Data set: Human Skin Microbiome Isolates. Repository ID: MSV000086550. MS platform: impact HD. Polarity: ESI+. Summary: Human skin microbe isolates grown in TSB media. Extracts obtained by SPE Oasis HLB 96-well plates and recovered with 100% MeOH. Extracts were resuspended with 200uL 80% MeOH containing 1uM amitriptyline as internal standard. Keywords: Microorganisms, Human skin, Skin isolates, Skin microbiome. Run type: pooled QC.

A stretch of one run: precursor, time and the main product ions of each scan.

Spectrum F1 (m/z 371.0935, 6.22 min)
strong (>30%): 284.9978 299.0504 266.9861 268.9661
medium (5-30%): 73.0177 285.9977 283.0190 286.9958 167.0359 281.0388 303.0092 91.0304 149.0237 300.0506 269.9655 267.9862 169.0152 301.0480 225.0271 250.9543 270.9633 265.0063 284.0186
weak (<5%): 151.0031 355.0600 282.0388 304.0098 74.0186

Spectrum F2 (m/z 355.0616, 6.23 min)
strong (>30%): 284.9971 266.9856 268.9664
medium (5-30%): 73.0181 285.9996 286.9940 269.9659 303.0106 355.0609 91.0316 267.9857
weak (<5%): 250.9544 305.0074 353.1450 251.9547 225.0259 74.0226 270.9618 278.9669

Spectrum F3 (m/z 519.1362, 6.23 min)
strong (>30%): 299.0507 167.0358 281.0387 300.0511 149.0236
medium (5-30%): 344.9673 283.0217 147.0450 301.0475 225.0276 282.0394 345.9689 239.0807 359.0207 326.9556 346.9659 73.0179 150.0239 415.0284 221.0689
weak (<5%): 168.0362 223.0476 284.0219 302.0470 416.0316 360.0180 151.0195 265.0084

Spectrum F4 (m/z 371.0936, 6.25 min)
strong (>30%): 284.9980 266.9864 299.0511 268.9664
medium (5-30%): 285.9979 73.0177 283.0212 167.0358 281.0385 286.9952 303.0110 269.9652 300.0526 267.9883 149.0244 270.9647 91.0305 250.9543 301.0500 169.0156 355.0600
weak (<5%): 225.0284 284.0202 368.4217 305.0077 265.0081 151.0048 132.9911

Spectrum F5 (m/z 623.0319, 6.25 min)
strong (>30%): 540.0037 623.0319 477.9860 558.0156
medium (5-30%): 475.9904 393.9627 455.9834 413.9718 415.9663 331.9437 351.9501 541.0067 289.9311 353.9450
weak (<5%): 290.9165 457.9801 269.9257 333.9387 478.9841 311.9365 373.9539 287.9366 291.9271 274.9200

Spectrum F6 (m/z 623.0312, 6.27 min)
strong (>30%): 540.0034 623.0308 477.9857 558.0134
medium (5-30%): 475.9891 393.9633 455.9823 413.9710 331.9433 415.9664 541.0059 351.9519 289.9320 457.9786 353.9465
weak (<5%): 125.9680 269.9238 329.9486 287.9353 333.9406 290.9158 395.9591 411.9741 311.9369 373.9550 291.9279

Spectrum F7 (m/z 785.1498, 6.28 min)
strong (>30%): 785.1482
medium (5-30%): 194.9846
weak (<5%): 184.0553

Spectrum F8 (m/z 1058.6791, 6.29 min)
strong (>30%): 1058.6804
weak (<5%): 707.4202

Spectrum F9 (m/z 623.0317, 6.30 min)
strong (>30%): 540.0036 623.0319 477.9857 558.0163
medium (5-30%): 393.9644 475.9889 455.9838 413.9709 331.9453 415.9657 351.9512 541.0067 289.9318 457.9794 269.9256 373.9583 353.9471 329.9487 291.9279
weak (<5%): 287.9366 311.9380 395.9632 478.9810 391.9684 352.9360 267.9286 290.9167 274.9196

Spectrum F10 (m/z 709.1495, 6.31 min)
strong (>30%): 709.1493
medium (5-30%): 537.4843
weak (<5%): 538.4886 707.1802 539.4971 223.0498 357.0564 239.2200 707.4470 300.2446 81.0407 313.2654 311.2842 128.9285 299.2552 225.0363 263.1030 200.9348 705.4951

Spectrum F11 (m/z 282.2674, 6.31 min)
strong (>30%): 88.0488 102.0644 116.0823 121.0788 266.9781

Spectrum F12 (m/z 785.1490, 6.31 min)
strong (>30%): 785.1490
medium (5-30%): 194.9856 184.0555
weak (<5%): 783.1661

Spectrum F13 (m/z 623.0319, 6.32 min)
strong (>30%): 540.0040 623.0320 477.9852 558.0148
medium (5-30%): 393.9627 475.9895 455.9823 413.9704 415.9653 331.9439 541.0062 351.9506 289.9305 287.9356 457.9787
weak (<5%): 269.9243 373.9566 333.9419 290.9166 478.9834 352.9359 395.9593 125.9680 291.9277 329.9489 411.9760

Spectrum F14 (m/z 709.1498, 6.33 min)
strong (>30%): 709.1494
medium (5-30%): 537.4847
weak (<5%): 538.4890 707.1843 355.0614 123.0936 239.2254 299.2462 109.0761 356.0613 357.0625 539.4846 313.2666 691.1273 707.4854 707.3720 301.0415 566.5280

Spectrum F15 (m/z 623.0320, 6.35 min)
strong (>30%): 540.0040 623.0318 477.9850
medium (5-30%): 558.0151 475.9888 455.9833 393.9646 413.9709 415.9674 331.9459 541.0059 351.9521 289.9320 353.9477 457.9785 269.9241 290.9161
weak (<5%): 333.9396 395.9596 125.9675 291.9284 352.9370 373.9550 287.9359 349.9566 267.9271

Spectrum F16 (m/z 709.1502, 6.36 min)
strong (>30%): 709.1489
medium (5-30%): 537.4860
weak (<5%): 538.4899 707.1838 356.0634 357.0591 225.0409 224.0500 223.0504 565.5127 355.0609 123.0941 431.0853 691.1481 299.2467 301.0463 83.0583 95.0592 313.2624

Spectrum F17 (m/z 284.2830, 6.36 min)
strong (>30%): 284.2825
medium (5-30%): 102.0661 88.0483
weak (<5%): 149.1111 114.0696 144.1165 265.2411

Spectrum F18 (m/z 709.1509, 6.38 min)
strong (>30%): 709.1497
medium (5-30%): 537.4863
weak (<5%): 538.4917 707.1824 357.0606 539.4950 97.0744 691.1362 224.0494 223.0493 111.0936 299.2440 565.5204 705.5151 225.0498 356.0641 83.0587 239.2190 95.0587 299.0471 359.0128 551.3227 707.5161 123.0944 286.9892 706.5122 429.0830

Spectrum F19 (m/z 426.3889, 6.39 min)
strong (>30%): 242.2694 138.1069 184.1155 380.3803 166.1040
medium (5-30%): 243.2723 240.2521 381.3811 139.1075 408.3703 184.8723 310.2961 90.9490 84.0584 79.0271 185.1134 121.0778 409.3696 95.0589 241.2570
weak (<5%): 293.1250

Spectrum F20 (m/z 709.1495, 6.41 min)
strong (>30%): 709.1508
medium (5-30%): 537.4875 538.4914 706.5167
weak (<5%): 705.5118 707.1784 381.2906 239.2243 109.0736 707.4514 357.0549 707.5087 207.1990 565.5198 707.3615 137.1085 706.4679 151.1279 539.4954 299.2468

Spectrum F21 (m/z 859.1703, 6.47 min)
strong (>30%): 859.1691
weak (<5%): 573.2234 274.9569 857.1993 323.0944

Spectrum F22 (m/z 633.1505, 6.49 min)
strong (>30%): 633.1500
weak (<5%): 631.4786 357.0580 223.0471 355.0603 299.0490 356.0640 373.0944 300.0500 284.9970 361.0165 225.0280 286.9927 301.0491 266.9852 359.0183 226.0272 431.0811 224.0482 184.8721 302.0469 268.9817 303.0033

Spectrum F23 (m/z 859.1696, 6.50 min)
strong (>30%): 859.1694
medium (5-30%): 633.1554 635.1360
weak (<5%): 64.9480 274.9529 299.2441 634.1479

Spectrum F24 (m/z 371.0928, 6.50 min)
strong (>30%): 284.9975 299.0484 266.9859
medium (5-30%): 268.9656 368.4163 285.9987 73.0177 303.0095 281.0392 283.0193 286.9955 269.9681 167.0344 267.9843 149.0243 250.9537 369.4198 91.0298 301.0464 300.0475
weak (<5%): 355.0614 265.0046 225.0247 282.0374 270.9651 304.0137 287.9984 169.0178

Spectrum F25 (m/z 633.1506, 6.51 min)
strong (>30%): 633.1501
medium (5-30%): 357.0597
weak (<5%): 355.0617 356.0631 301.0482 299.0518 223.0482 225.0307 284.9982 286.9963 300.0514 361.0192 358.0604 285.9984 227.0247 224.0477 73.0178 359.0178 268.9813 226.0288 360.0222 281.0380 631.4788 373.0892 167.0368 372.0928 149.0238 266.9878

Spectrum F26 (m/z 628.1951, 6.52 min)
strong (>30%): 355.0616 299.0506 223.0484 284.9983 356.0622
medium (5-30%): 225.0276 357.0593 359.0198 371.0929 300.0518 224.0483 281.0390 266.9872 285.9980 360.0213 429.0830 73.0182 286.9968 167.0357 301.0483 149.0246 341.0094 372.0938 361.0167 297.0716 226.0271
weak (<5%): 430.0826 303.0091

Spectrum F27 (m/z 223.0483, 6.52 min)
strong (>30%): 208.9953 207.0159 190.9833
medium (5-30%): 209.9963 151.0027 210.9920 196.9592 169.0147 191.9840 208.0174
weak (<5%): 192.9792 73.0173 189.0029 214.9719 170.9952 91.0294 178.9461 132.9918

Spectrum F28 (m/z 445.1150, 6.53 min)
strong (>30%): 359.0211 167.0357 225.0278 149.0238 73.0174 342.9892 360.0237 147.0450
medium (5-30%): 341.0067 226.0272 361.0173 91.0304 324.9763 299.0515 207.0166 223.0490 342.0071 168.0359 325.9774 151.0200 227.0184 343.9915 326.9734 344.9921 148.0437 285.0015 362.0175 150.0252

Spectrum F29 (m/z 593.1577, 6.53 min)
strong (>30%): 355.0613 284.9976 299.0500 239.0807 356.0621 167.0362
medium (5-30%): 149.0239 73.0178 221.0687 266.9865 285.9986 418.9890 357.0588 300.0508 286.9952 281.0396 344.9707 301.0477 400.9765 240.0823 303.0086 147.0441 419.9897 310.2987 267.9868 268.9704 225.0273 241.0794

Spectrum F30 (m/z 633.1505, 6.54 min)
strong (>30%): 633.1501
medium (5-30%): 357.0596
weak (<5%): 355.0610 223.0488 356.0628 299.0517 301.0493 286.9957 225.0310 284.9979 285.9984 300.0523 361.0179 358.0594 224.0485 227.0255 226.0288 73.0176 373.0905 266.9863 281.0402 359.0204 360.0209 431.0799 268.9829 167.0364 302.0500 283.0364

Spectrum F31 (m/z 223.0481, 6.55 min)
strong (>30%): 208.9950 190.9834 207.0157
medium (5-30%): 209.9954 169.0151 210.9923 208.0160 191.9845 73.0177 192.9810 151.0032
weak (<5%): 196.9570 214.9696 189.0053 194.9792 132.9917 178.9465 164.9655 198.9729 91.0306 170.9938

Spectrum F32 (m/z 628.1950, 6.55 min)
strong (>30%): 355.0611 299.0508 223.0483 356.0617 284.9982 225.0282
medium (5-30%): 359.0206 357.0599 371.0921 300.0511 281.0392 266.9859 224.0487 285.9983 360.0208 301.0486 429.0828 73.0181 372.0930 341.0080 167.0357 286.9967 149.0242 226.0286 373.0813 297.0707 361.0177 358.0601

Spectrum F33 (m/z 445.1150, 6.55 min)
strong (>30%): 359.0201 167.0363 225.0273 149.0236 341.0087 360.0206 73.0175
medium (5-30%): 342.9890 147.0440 361.0195 226.0281 343.9880 324.9759 284.9983 299.0496 223.0489 91.0307 207.0154 168.0361 342.0096 227.0254 239.0802 150.0252 325.9781 344.9879
weak (<5%): 169.0335 148.0465 285.9962

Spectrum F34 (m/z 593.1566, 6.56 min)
strong (>30%): 284.9976 355.0617 299.0508 239.0804 356.0617 266.9869 167.0358
medium (5-30%): 149.0236 285.9989 357.0591 418.9886 221.0684 73.0179 300.0515 281.0388 286.9961 344.9673 240.0814 400.9779 303.0107 267.9865 91.0305 301.0502 147.0442 268.9673 225.0273 241.0773 419.9878

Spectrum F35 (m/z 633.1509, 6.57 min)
strong (>30%): 633.1503
medium (5-30%): 357.0595
weak (<5%): 223.0480 355.0615 301.0489 356.0627 286.9957 284.9979 299.0509 225.0295 300.0520 285.9983 358.0602 361.0179 224.0491 227.0245 73.0177 226.0282 359.0207 268.9846 167.0358 266.9868 373.0902 283.0372 360.0208 281.0390 302.0487 343.0063

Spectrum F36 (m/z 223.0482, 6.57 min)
strong (>30%): 208.9952 207.0158 190.9832
medium (5-30%): 209.9968 169.0159 210.9925 208.0169 196.9584 191.9834 192.9818 151.0036
weak (<5%): 73.0175 214.9693 194.9783 170.9952 132.9911 180.9611 189.0035 178.9459 164.9657 198.9728

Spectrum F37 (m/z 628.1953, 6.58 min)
strong (>30%): 355.0614 299.0508 223.0482 284.9981 356.0621 225.0282
medium (5-30%): 359.0209 357.0590 371.0933 300.0517 281.0393 285.9984 266.9865 224.0490 360.0208 301.0491 73.0177 167.0355 429.0824 341.0090 286.9954 149.0238 372.0942 361.0184 297.0711 226.0289 207.0161 373.0790

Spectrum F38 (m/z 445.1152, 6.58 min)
strong (>30%): 359.0199 167.0358 149.0237 225.0278 360.0209 341.0084 73.0178
medium (5-30%): 147.0445 342.9883 324.9760 361.0188 226.0274 207.0158 299.0500 91.0307 168.0375 284.9965 342.0086 325.9793 150.0240 344.9891 227.0244 343.9863 239.0797 223.0489
weak (<5%): 326.9756 151.0207 148.0472

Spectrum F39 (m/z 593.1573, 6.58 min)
strong (>30%): 284.9981 355.0609 299.0501 239.0807 356.0617 167.0363
medium (5-30%): 266.9863 285.9983 149.0234 73.0175 221.0683 418.9886 357.0598 300.0501 281.0394 286.9959 400.9786 240.0808 344.9670 303.0092 301.0486 147.0442 419.9887 225.0273 267.9854 91.0309 401.9781 268.9717

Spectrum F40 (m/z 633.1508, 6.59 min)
strong (>30%): 633.1503
medium (5-30%): 357.0598
weak (<5%): 355.0612 356.0619 301.0495 223.0485 284.9981 299.0509 225.0303 286.9964 358.0594 361.0182 300.0517 285.9982 224.0490 227.0245 226.0285 359.0204 73.0180 281.0388 360.0214 167.0358 266.9859 268.9840 373.0919 283.0367 431.0797 149.0241

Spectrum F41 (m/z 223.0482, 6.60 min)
strong (>30%): 208.9954 190.9833 207.0156
medium (5-30%): 209.9957 169.0151 210.9929 151.0030 192.9806 196.9583 191.9829 73.0185 208.0154
weak (<5%): 214.9691 189.0041 132.9908 194.9787 180.9614 162.9510 164.9653 198.9748 170.9951

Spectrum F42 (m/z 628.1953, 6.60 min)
strong (>30%): 355.0613 299.0511 223.0484 284.9981 356.0622 225.0283
medium (5-30%): 359.0200 357.0596 300.0517 281.0387 371.0930 285.9988 224.0490 266.9868 360.0204 73.0179 167.0362 301.0488 429.0823 341.0086 226.0277 149.0236 297.0702 286.9959 372.0942 361.0184 303.0096 373.0791

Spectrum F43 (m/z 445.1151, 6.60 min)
strong (>30%): 359.0199 225.0273 167.0358 149.0236 73.0178 341.0079 360.0188 342.9910 324.9788 147.0433
medium (5-30%): 207.0154 226.0274 343.9895 361.0188 150.0233 168.0374 299.0501 342.0091 91.0308 284.9979 227.0219 344.9766 325.9761 223.0472 169.0334 239.0787 74.0186 300.0503

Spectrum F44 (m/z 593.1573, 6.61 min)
strong (>30%): 284.9976 355.0611 299.0503 239.0802 356.0627 266.9871 149.0240 167.0358
medium (5-30%): 285.9997 73.0178 418.9870 221.0700 310.3000 281.0389 300.0518 357.0585 240.0815 286.9950 303.0077 225.0280 344.9657 268.9725 267.9871 91.0313 301.0486 147.0453 419.9887 400.9823

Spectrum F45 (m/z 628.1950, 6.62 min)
strong (>30%): 355.0614 299.0504 284.9986 223.0478 356.0624 225.0275 359.0204
medium (5-30%): 300.0517 357.0598 281.0395 371.0935 266.9858 285.9984 224.0485 360.0208 73.0180 301.0481 286.9969 341.0079 226.0283 149.0237 303.0096 167.0354 361.0190 429.0837 91.0301 207.0148 297.0707

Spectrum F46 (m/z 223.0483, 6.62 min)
strong (>30%): 208.9953 207.0166 190.9832
medium (5-30%): 169.0137 210.9910 191.9837 196.9573 194.9782 73.0187 192.9801 209.9940
weak (<5%): 214.9695

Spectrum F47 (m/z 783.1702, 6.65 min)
strong (>30%): 783.1707
weak (<5%): 357.0599 355.0593 194.9862 781.2015 781.5005 358.0618 225.0460 299.0497 184.0547 356.0623 429.0790 300.0547 284.9969 223.0483 359.0311 282.0432 361.0171 362.0266

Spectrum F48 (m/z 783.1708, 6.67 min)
strong (>30%): 783.1695
weak (<5%): 223.0475 355.0645 194.9864 781.1958 356.0590 357.0584 299.0491 300.0500 360.0169 430.0827

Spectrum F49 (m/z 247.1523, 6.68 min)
strong (>30%): 124.0632
medium (5-30%): 148.0656 120.0577 165.0918 107.0350 125.0664 154.0532 83.0318
weak (<5%): 70.0355 98.0333 149.0705 103.0295

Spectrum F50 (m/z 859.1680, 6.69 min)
strong (>30%): 859.1686
weak (<5%): 857.1841 355.0631 299.2442 855.4948 359.0503 358.0467 357.0585

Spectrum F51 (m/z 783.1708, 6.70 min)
strong (>30%): 783.1703
weak (<5%): 781.1998 355.0630 357.0587 194.9837 356.0626 301.0518 299.0479 359.0197 593.5555 223.0450 431.0820 767.1618 361.0187 184.0514 284.9998
